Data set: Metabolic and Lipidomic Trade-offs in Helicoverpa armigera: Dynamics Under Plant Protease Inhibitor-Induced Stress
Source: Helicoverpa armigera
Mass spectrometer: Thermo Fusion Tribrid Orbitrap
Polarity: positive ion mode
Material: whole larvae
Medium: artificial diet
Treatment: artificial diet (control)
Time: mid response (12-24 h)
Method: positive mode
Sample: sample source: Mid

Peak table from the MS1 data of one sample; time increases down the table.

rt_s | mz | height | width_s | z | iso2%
355 | 631.4515 | 2.4e5 | 39 | 1 | -
355 | 393.3489 | 2.3e5 | 15 | 1 | -
355 | 633.4668 | 2.3e5 | 34 | 1 | -
355 | 411.3596 | 2.2e5 | 15 | 1 | -
355 | 269.2246 | 2.2e5 | 15 | 1 | -
355 | 559.4435 | 2.0e5 | 13 | - | -
355 | 308.2927 | 2.0e5 | 17 | 1 | -
355 | 395.2531 | 2.0e5 | 15 | - | -
355 | 367.2972 | 1.9e5 | 13 | - | -
355 | 365.3178 | 1.8e5 | 15 | 1 | -
355 | 297.2557 | 1.6e5 | 15 | 1 | -
355 | 323.2712 | 1.6e5 | 15 | 1 | -
355 | 295.2400 | 1.6e5 | 15 | 1 | -
355 | 309.2556 | 1.5e5 | 15 | - | -
355 | 281.2245 | 1.4e5 | 15 | 1 | -
355 | 301.2505 | 1.4e5 | 15 | - | -
355 | 313.2505 | 1.4e5 | 15 | - | -
355 | 299.2349 | 1.4e5 | 13 | - | -
355 | 311.2712 | 1.4e5 | 15 | - | -
355 | 349.2867 | 1.3e5 | 15 | - | -
355 | 367.3546 | 1.2e5 | 15 | 1 | -
355 | 353.3179 | 1.2e5 | 15 | - | -
355 | 343.2973 | 1.2e5 | 15 | - | -
355 | 542.3184 | 1.1e5 | 26 | - | -
355 | 243.2091 | 9.6e4 | 15 | - | -
355 | 285.2193 | 9.1e4 | 13 | - | -
355 | 259.2402 | 9.1e4 | 13 | - | -
355 | 335.2710 | 8.9e4 | 11 | - | -
355 | 359.2921 | 8.8e4 | 13 | - | -
355 | 1189.9685 | 8.5e4 | 21 | 3 | -
355 | 656.4946 | 8.4e4 | 11 | - | -
355 | 363.3023 | 8.1e4 | 13 | - | -
355 | 241.1935 | 7.6e4 | 13 | - | -
355 | 261.2196 | 7.4e4 | 19 | - | -
355 | 611.4243 | 7.4e4 | 34 | 1 | -
355 | 560.4388 | 7.1e4 | 13 | - | -
355 | 455.1665 | 7.0e4 | 24 | - | -
355 | 623.4491 | 6.8e4 | 15 | 2 | -
355 | 848.5605 | 6.7e4 | 54 | - | -
355 | 591.1405 | 6.7e4 | 30 | - | -
355 | 313.2868 | 6.4e4 | 13 | - | -
355 | 333.1649 | 6.3e4 | 41 | - | -
355 | 359.3284 | 6.3e4 | 11 | - | -
355 | 357.3126 | 6.3e4 | 15 | - | -
355 | 1037.7356 | 6.1e4 | 9 | - | -
355 | 298.2720 | 6.0e4 | 23 | - | -
355 | 253.1934 | 6.0e4 | 13 | - | -
355 | 227.1779 | 6.0e4 | 19 | - | -
355 | 315.2660 | 5.9e4 | 17 | - | -
355 | 645.4646 | 5.6e4 | 19 | - | -
355 | 1071.5840 | 5.6e4 | 13 | 1 | -
355 | 271.2038 | 5.4e4 | 13 | - | -
355 | 581.3308 | 5.3e4 | 7 | - | -
355 | 611.4846 | 5.1e4 | 37 | - | -
355 | 680.5052 | 5.1e4 | 50 | - | -
355 | 289.2506 | 4.8e4 | 11 | - | -
355 | 856.5638 | 4.5e4 | 28 | - | -
355 | 383.3283 | 4.3e4 | 24 | - | -
357 | 466.3263 | 7.1e5 | 13 | 1 | -
357 | 447.2664 | 4.1e5 | 15 | 1 | -
357 | 613.4403 | 2.0e5 | 43 | 1 | -
357 | 341.3180 | 1.7e5 | 15 | - | -
357 | 423.3434 | 1.5e5 | 15 | 1 | -
357 | 488.3081 | 1.5e5 | 11 | - | -
357 | 287.2350 | 1.2e5 | 15 | - | -
357 | 327.2660 | 1.2e5 | 13 | - | -
357 | 259.2039 | 1.2e5 | 11 | - | -
357 | 229.1936 | 1.1e5 | 15 | - | -
357 | 627.4994 | 1.1e5 | 37 | - | -
357 | 329.2817 | 9.9e4 | 13 | - | -
357 | 339.3024 | 9.3e4 | 15 | - | -
357 | 275.2351 | 9.3e4 | 19 | - | -
357 | 743.5152 | 9.2e4 | 15 | 1 | -
357 | 417.3060 | 9.0e4 | 15 | - | -
357 | 544.3345 | 8.6e4 | 23 | 1 | -
357 | 395.3242 | 8.0e4 | 17 | - | -
357 | 385.3650 | 7.1e4 | 13 | - | -
357 | 353.2812 | 6.1e4 | 15 | - | -
357 | 645.4090 | 4.8e4 | 35 | - | -
357 | 299.2713 | 4.7e4 | 11 | - | -
359 | 591.3598 | 2.3e5 | 15 | 1 | -
359 | 267.2089 | 1.0e5 | 13 | - | -
359 | 607.4534 | 9.4e4 | 43 | 1 | -
359 | 601.4360 | 6.5e4 | 11 | 2 | -
359 | 510.2902 | 6.0e4 | 11 | - | -
361 | 544.3599 | 5.6e5 | 15 | 1 | -
361 | 527.3333 | 4.1e5 | 15 | 1 | -
361 | 685.5113 | 1.4e5 | 17 | 1 | -
361 | 589.4427 | 1.2e5 | 46 | 1 | -
361 | 810.5228 | 1.2e5 | 32 | - | -
361 | 716.5476 | 1.2e5 | 132 | - | -
361 | 549.3151 | 1.1e5 | 19 | 1 | -
361 | 579.4229 | 7.2e4 | 12 | 2 | -
361 | 534.4128 | 7.1e4 | 12 | - | -
363 | 626.4970 | 2.5e5 | 28 | - | -
363 | 705.5373 | 1.8e5 | 15 | 1 | -
363 | 701.5060 | 1.7e5 | 15 | 1 | -
363 | 628.5110 | 8.8e4 | 34 | - | -
363 | 1184.6344 | 7.8e4 | 24 | 3 | -
363 | 592.4619 | 7.6e4 | 41 | - | -
